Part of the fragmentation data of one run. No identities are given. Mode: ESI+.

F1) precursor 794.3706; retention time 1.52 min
peakList <- data.frame(mz = c(268.1263, 357.1732, 438.2016, 527.2347, 535.2357, 624.3010, 625.3080, 705.3172, 794.3668),
  intensity = c(100, 168, 120, 71, 54, 451, 143, 56, 999))

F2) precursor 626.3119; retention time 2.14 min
peakList <- data.frame(mz = c(286.1411, 456.2107, 478.9897, 541.0085, 622.0309, 623.0319, 624.0347),
  intensity = c(56, 83, 47, 144, 58, 999, 299))

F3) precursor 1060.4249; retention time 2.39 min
peakList <- data.frame(mz = c(187.0710, 233.0666, 242.1145, 247.1123, 248.1172, 311.1334, 329.1465, 392.1635, 411.1479, 429.1594, 462.1927, 563.2079, 581.2222, 614.2600, 632.2708, 633.2757, 634.2490, 652.2584, 670.2673, 739.3055, 757.2987, 758.3048, 778.2766, 814.3421, 815.3314, 818.3349, 1042.4039, 1060.4244),
  intensity = c(112, 28, 30, 100, 30, 46, 85, 31, 42, 28, 29, 44, 118, 41, 439, 127, 53, 105, 54, 44, 57, 27, 29, 27, 32, 47, 30, 999))

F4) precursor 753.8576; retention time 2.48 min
peakList <- data.frame(mz = c(128.0695, 143.0797, 145.0960, 155.0835, 163.1085, 171.0767, 172.0774, 177.0556, 187.0699, 268.1263, 300.1204, 301.1226, 318.1297, 357.1441, 371.1989, 381.1786, 399.1912, 415.1858, 416.1849, 428.2082, 438.2024, 456.2150, 517.2394, 585.2531, 586.2516, 587.2639, 687.3363, 753.8582),
  intensity = c(67, 72, 54, 96, 62, 328, 54, 52, 52, 124, 408, 57, 118, 60, 77, 54, 127, 786, 125, 51, 97, 90, 52, 999, 290, 69, 68, 513))

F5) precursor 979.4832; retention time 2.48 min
peakList <- data.frame(mz = c(133.0523, 177.0537, 285.1628, 301.1497, 339.1928, 424.2160, 497.2628, 584.2575, 592.2949, 651.3425, 667.3363, 668.3509, 669.3118, 679.3460, 975.9807, 976.4622, 977.4299, 979.4852),
  intensity = c(56, 132, 53, 79, 94, 133, 58, 52, 51, 63, 319, 99, 61, 100, 81, 54, 62, 999))

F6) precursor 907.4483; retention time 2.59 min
peakList <- data.frame(mz = c(70.0664, 127.0879, 204.1349, 254.1502, 268.1265, 325.1495, 367.1950, 372.2236, 424.2222, 542.2889, 543.3053, 639.3372, 640.3474, 723.3364, 751.3371, 780.3693, 809.4128, 828.8365, 828.8999, 829.4040, 829.9024, 830.4062, 830.9092, 857.4115, 857.9109, 898.4304, 898.9269, 907.4476),
  intensity = c(59, 52, 86, 66, 59, 46, 48, 96, 74, 74, 41, 77, 48, 48, 38, 58, 52, 46, 685, 584, 313, 111, 48, 150, 109, 57, 54, 999))

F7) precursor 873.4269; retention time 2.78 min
peakList <- data.frame(mz = c(186.0872, 217.1552, 284.1197, 285.1538, 304.1128, 326.1821, 327.2025, 354.1755, 377.1449, 378.1514, 453.2484, 469.1994, 472.2032, 511.2288, 529.2221, 568.2666, 570.3217, 571.3256, 639.2733, 640.2704, 657.2820, 658.2883, 685.3390, 728.3605, 756.3507, 757.3514, 758.3528, 873.4238),
  intensity = c(109, 135, 83, 126, 187, 122, 106, 418, 223, 89, 179, 128, 169, 74, 220, 80, 596, 174, 108, 76, 430, 190, 82, 72, 675, 313, 84, 999))

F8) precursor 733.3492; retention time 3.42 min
peakList <- data.frame(mz = c(86.0952, 101.0695, 130.0623, 159.0925, 173.0927, 203.0654, 207.0659, 220.0924, 230.1125, 244.0929, 244.1292, 258.1589, 270.1234, 286.1534, 298.1344, 303.1253, 313.1094, 331.1234, 332.1253, 403.2336, 489.2096, 500.1986, 517.2041, 518.2053, 588.2813, 589.2690, 616.2706, 617.2769),
  intensity = c(54, 246, 58, 67, 98, 181, 66, 94, 65, 90, 61, 138, 61, 135, 60, 54, 53, 999, 97, 62, 175, 70, 497, 179, 79, 55, 226, 83))

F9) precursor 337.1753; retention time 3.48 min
peakList <- data.frame(mz = c(124.0764, 136.0751, 137.0786, 164.0700, 165.0737, 182.0817),
  intensity = c(77, 330, 42, 999, 104, 222))

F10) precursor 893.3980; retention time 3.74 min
peakList <- data.frame(mz = c(271.2068, 313.2161, 331.2264, 332.2304, 333.2344, 349.2373, 350.2420),
  intensity = c(131, 90, 999, 253, 40, 449, 117))

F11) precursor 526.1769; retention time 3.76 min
peakList <- data.frame(mz = c(180.1012, 387.1862, 405.1948, 406.2014, 423.2079, 485.1510, 486.1538, 503.1594, 504.1635, 505.1598, 521.1694),
  intensity = c(43, 91, 80, 47, 44, 570, 192, 999, 288, 111, 62))

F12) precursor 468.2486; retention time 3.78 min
peakList <- data.frame(mz = c(225.1392, 285.1606, 286.1617, 343.1664, 344.1720, 345.1750, 468.2493),
  intensity = c(43, 184, 51, 151, 999, 196, 108))

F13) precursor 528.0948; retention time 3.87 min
peakList <- data.frame(mz = c(255.0652, 256.0686, 274.0378, 275.0419, 277.0469, 278.0511, 283.0430, 293.0124, 311.0214, 329.0338),
  intensity = c(330, 40, 671, 59, 999, 102, 477, 49, 91, 100))

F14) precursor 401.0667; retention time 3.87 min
peakList <- data.frame(mz = c(161.1319, 199.0762, 232.1154, 255.0643, 256.0694, 274.0380, 283.0427, 293.0115, 294.0172, 311.0222, 312.0252, 329.0327, 330.0372),
  intensity = c(110, 57, 54, 999, 173, 356, 236, 254, 48, 261, 56, 477, 87))

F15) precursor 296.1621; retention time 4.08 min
peakList <- data.frame(mz = c(79.0538, 81.0577, 96.0787, 106.0651, 110.0586, 122.0624, 124.0747, 125.0828, 126.0898, 136.0760, 164.0701, 180.1025, 186.0940, 211.1225, 212.1281, 225.1376, 226.1444, 264.1246, 265.1356, 269.1306, 270.1389, 271.1086, 271.1448, 282.1365, 283.1438, 284.1494, 285.1593, 286.1600),
  intensity = c(54, 46, 72, 44, 376, 50, 999, 469, 62, 342, 449, 122, 40, 401, 134, 197, 44, 47, 47, 163, 82, 47, 158, 87, 212, 52, 551, 91))

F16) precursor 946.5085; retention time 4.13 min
peakList <- data.frame(mz = c(133.0478, 141.0177, 145.0495, 149.1331, 159.0297, 159.1177, 163.0606, 177.0390, 189.1635, 201.1641, 203.1786, 215.1807, 219.1724, 381.3153, 403.3357, 404.3388, 409.3473, 421.3455, 422.3474, 423.3601, 439.3573, 440.3600, 441.3671, 457.3689, 458.3660, 571.3997, 597.3810, 615.3874),
  intensity = c(46, 291, 120, 60, 85, 44, 167, 48, 77, 93, 73, 71, 81, 127, 135, 54, 124, 753, 262, 121, 999, 292, 61, 198, 60, 69, 95, 72))

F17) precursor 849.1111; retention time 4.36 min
peakList <- data.frame(mz = c(247.0804, 271.0611, 272.0616, 309.0062, 310.0091, 311.0052, 327.0173, 345.0265, 346.0330, 363.0409, 364.0422, 371.2592, 389.2674, 444.0336, 579.0583, 579.2870, 580.0607, 580.2838, 581.0576, 581.2844, 597.0713, 597.2969, 598.0735, 599.0814),
  intensity = c(48, 507, 95, 275, 54, 56, 291, 426, 64, 398, 131, 45, 76, 44, 999, 471, 312, 159, 72, 50, 748, 47, 228, 56))

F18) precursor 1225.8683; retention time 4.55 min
peakList <- data.frame(mz = c(355.2635, 356.2668, 373.2740, 374.2773, 391.2844, 392.2877, 799.5715, 817.5812, 818.5847),
  intensity = c(673, 172, 999, 260, 177, 47, 54, 85, 46))

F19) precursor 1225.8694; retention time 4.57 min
peakList <- data.frame(mz = c(355.2635, 356.2669, 373.2739, 374.2772, 391.2843, 392.2876, 799.5701, 817.5820),
  intensity = c(644, 166, 999, 257, 165, 42, 49, 73))

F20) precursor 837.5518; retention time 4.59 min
peakList <- data.frame(mz = c(355.2629, 371.2568, 373.2733, 429.2610, 430.2645, 431.2760, 432.2797, 449.2861),
  intensity = c(163, 50, 102, 999, 265, 357, 90, 43))

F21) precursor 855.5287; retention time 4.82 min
peakList <- data.frame(mz = c(355.2651, 373.2750, 431.2808, 445.2568, 446.2644, 447.2707, 448.2698, 449.2752, 463.2328, 465.2537, 483.2660, 838.5242, 855.5306),
  intensity = c(68, 33, 37, 252, 84, 796, 147, 71, 38, 100, 109, 46, 999))

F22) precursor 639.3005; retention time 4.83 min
peakList <- data.frame(mz = c(131.0864, 191.1191, 209.1296, 223.1064, 271.1461, 284.1411, 301.1568, 302.1641, 303.1369, 328.1417, 329.1505, 335.2386, 353.1508, 353.2472, 355.2636, 371.1604, 401.1715, 413.1718, 429.1652, 430.1708, 431.1810, 432.1883, 463.2378, 481.2391, 516.2326, 517.2384, 621.2914, 639.3035),
  intensity = c(59, 53, 51, 109, 57, 53, 698, 113, 93, 85, 177, 69, 52, 146, 119, 57, 139, 179, 999, 300, 587, 164, 74, 69, 460, 123, 51, 356))

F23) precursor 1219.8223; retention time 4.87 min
peakList <- data.frame(mz = c(271.1695, 335.2375, 353.2477, 354.2506, 371.2580, 372.2615, 389.2685, 390.2724, 391.2758, 407.2789, 408.2821, 795.5396, 813.5494, 814.5528),
  intensity = c(47, 125, 748, 190, 413, 105, 999, 265, 45, 674, 182, 47, 262, 148))

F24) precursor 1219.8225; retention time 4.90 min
peakList <- data.frame(mz = c(335.2377, 353.2477, 354.2513, 371.2582, 372.2613, 389.2688, 390.2722, 407.2791, 408.2825, 813.5489, 814.5543),
  intensity = c(43, 391, 103, 253, 68, 651, 172, 999, 278, 86, 48))

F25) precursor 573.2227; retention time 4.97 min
peakList <- data.frame(mz = c(166.0856, 283.0595, 284.0659, 448.1389, 449.1413, 450.1439),
  intensity = c(148, 214, 44, 999, 305, 57))

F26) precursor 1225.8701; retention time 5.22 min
peakList <- data.frame(mz = c(355.2635, 356.2672, 373.2742, 374.2774, 391.2846, 799.5717, 817.5817, 818.5858),
  intensity = c(560, 138, 999, 250, 77, 74, 254, 131))

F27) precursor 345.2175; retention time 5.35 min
peakList <- data.frame(mz = c(85.0268, 132.0827, 146.0596, 147.0555, 160.0621, 161.0697, 162.0582, 170.0576, 172.0369, 173.0700, 175.0894, 184.0750, 187.0813, 198.0508, 202.0874, 205.0619, 206.0679, 215.0810, 216.0679, 219.0788, 220.0803, 284.2000, 285.1983, 286.1995, 299.2177, 327.2079, 328.1930, 345.2166),
  intensity = c(154, 54, 426, 267, 72, 134, 72, 89, 77, 57, 52, 135, 68, 59, 96, 78, 134, 55, 100, 147, 67, 466, 999, 340, 52, 105, 56, 368))

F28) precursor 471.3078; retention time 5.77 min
peakList <- data.frame(mz = c(95.0847, 119.0857, 163.1471, 172.1115, 331.2273, 349.2742, 445.2142, 471.3102),
  intensity = c(71, 65, 64, 58, 54, 67, 80, 999))

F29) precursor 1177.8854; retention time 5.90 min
peakList <- data.frame(mz = c(357.2790, 358.2824, 375.2894),
  intensity = c(999, 244, 125))

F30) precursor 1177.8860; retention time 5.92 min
peakList <- data.frame(mz = c(357.2791, 358.2823, 375.2894),
  intensity = c(999, 266, 101))

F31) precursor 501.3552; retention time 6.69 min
peakList <- data.frame(mz = c(301.1751, 501.3571),
  intensity = c(46, 999))

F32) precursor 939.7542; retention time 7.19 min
peakList <- data.frame(mz = c(339.2249, 345.2381, 357.2316, 358.2345, 375.2415, 637.4744, 638.2425, 639.4889, 640.4913, 641.4673, 642.4684),
  intensity = c(172, 130, 458, 87, 163, 62, 54, 999, 522, 235, 156))

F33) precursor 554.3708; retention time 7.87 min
peakList <- data.frame(mz = c(447.2979, 551.6308, 552.6260, 554.3726),
  intensity = c(39, 106, 41, 999))

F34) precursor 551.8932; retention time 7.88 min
peakList <- data.frame(mz = c(117.0923, 175.1308, 184.8886, 447.2977, 505.3349, 509.2805),
  intensity = c(431, 999, 485, 426, 654, 533))

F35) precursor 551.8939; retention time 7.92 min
peakList <- data.frame(mz = c(98.0998, 184.9556, 389.2571, 509.2781),
  intensity = c(828, 756, 999, 881))

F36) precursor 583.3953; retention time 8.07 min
peakList <- data.frame(mz = c(311.2964, 389.2530, 558.0195, 583.3925),
  intensity = c(56, 87, 103, 999))

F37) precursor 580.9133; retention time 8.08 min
peakList <- data.frame(mz = c(117.0915, 389.2540),
  intensity = c(674, 999))

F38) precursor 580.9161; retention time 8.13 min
peakList <- data.frame(mz = c(99.0811, 371.2425, 389.2491, 505.3309),
  intensity = c(828, 999, 913, 790))

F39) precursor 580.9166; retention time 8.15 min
peakList <- data.frame(mz = c(117.0914, 505.3412),
  intensity = c(999, 726))

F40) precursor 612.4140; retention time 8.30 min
peakList <- data.frame(mz = c(283.2684, 331.2101, 389.2465, 612.4144),
  intensity = c(33, 36, 46, 999))

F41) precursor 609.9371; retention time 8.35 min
peakList <- data.frame(mz = c(186.1250, 283.2650, 310.3069, 389.2548, 447.2981, 505.3282),
  intensity = c(450, 999, 417, 955, 461, 467))

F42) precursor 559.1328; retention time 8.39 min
peakList <- data.frame(mz = c(147.0653, 223.0629, 224.0636, 225.0580, 226.0498, 227.0421, 266.9970, 269.0009, 281.0525, 285.0084, 286.0111, 287.0064, 288.0127, 299.0697, 301.0639, 355.0721, 356.0681, 357.0710, 358.0680, 373.1022, 559.1313),
  intensity = c(25, 99, 63, 105, 59, 79, 27, 39, 57, 56, 54, 73, 34, 53, 60, 49, 65, 159, 76, 26, 999))

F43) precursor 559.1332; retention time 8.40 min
peakList <- data.frame(mz = c(207.0338, 208.0331, 209.0264, 223.0668, 224.0667, 225.0464, 226.0414, 227.0393, 267.0039, 268.9952, 281.0517, 283.0497, 285.0100, 286.0117, 287.0075, 299.0616, 300.0624, 301.0614, 311.2986, 355.0662, 356.0684, 357.0699, 358.0687, 359.0692, 559.1317),
  intensity = c(19, 19, 27, 77, 124, 54, 21, 29, 39, 37, 37, 31, 33, 20, 58, 64, 56, 73, 24, 34, 70, 145, 61, 18, 999))

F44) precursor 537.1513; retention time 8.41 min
peakList <- data.frame(mz = c(73.0487, 91.0567, 149.0402, 207.0305, 223.0627, 224.0672, 225.0438, 256.2646, 266.9980, 267.9986, 268.9935, 281.0510, 285.0109, 286.0127, 287.0043, 299.0609, 300.0681, 301.0609, 303.0311, 307.1090, 311.2885, 355.0705, 356.0722, 357.0675, 359.0287, 363.1788, 371.1068, 497.2812),
  intensity = c(82, 68, 78, 84, 644, 161, 410, 67, 359, 70, 98, 382, 628, 115, 79, 334, 139, 74, 65, 93, 82, 999, 352, 376, 70, 69, 174, 146))

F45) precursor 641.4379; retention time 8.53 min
peakList <- data.frame(mz = c(117.0880, 121.0151, 283.2669, 311.2963, 312.3041, 638.6067, 641.4373),
  intensity = c(32, 30, 109, 85, 38, 44, 999))

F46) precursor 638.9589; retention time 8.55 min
peakList <- data.frame(mz = c(283.2668, 311.2924, 331.2108, 390.2610),
  intensity = c(999, 776, 298, 383))

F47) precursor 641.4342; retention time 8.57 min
peakList <- data.frame(mz = c(283.2650, 311.2975, 312.2941, 389.2443, 621.4159, 638.6019, 641.4348),
  intensity = c(115, 100, 53, 32, 27, 37, 999))

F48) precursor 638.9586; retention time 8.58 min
peakList <- data.frame(mz = c(117.0893, 184.8903, 242.8477, 283.2656, 284.2666, 311.2958, 333.0873, 447.2889, 505.3360),
  intensity = c(304, 258, 335, 999, 267, 990, 240, 258, 390))

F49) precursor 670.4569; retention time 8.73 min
peakList <- data.frame(mz = c(311.2943, 312.2986, 389.2506, 447.2935, 667.6359, 670.4586),
  intensity = c(84, 119, 47, 50, 44, 999))

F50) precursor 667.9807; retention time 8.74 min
peakList <- data.frame(mz = c(311.2927, 312.2974),
  intensity = c(999, 272))

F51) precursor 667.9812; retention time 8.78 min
peakList <- data.frame(mz = c(284.8151, 311.2944, 312.3049, 563.3796),
  intensity = c(226, 999, 251, 182))

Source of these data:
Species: Acinonyx jubatus
Mass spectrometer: maXis
Preparation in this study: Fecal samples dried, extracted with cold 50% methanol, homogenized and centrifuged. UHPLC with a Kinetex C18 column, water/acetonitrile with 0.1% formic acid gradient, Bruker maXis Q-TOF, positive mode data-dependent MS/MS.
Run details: extract: 50% methanol; material: feces; treatment: diet transition phase 3; method: C18 UHPLC, maXis Q-TOF, positive mode
Dataset: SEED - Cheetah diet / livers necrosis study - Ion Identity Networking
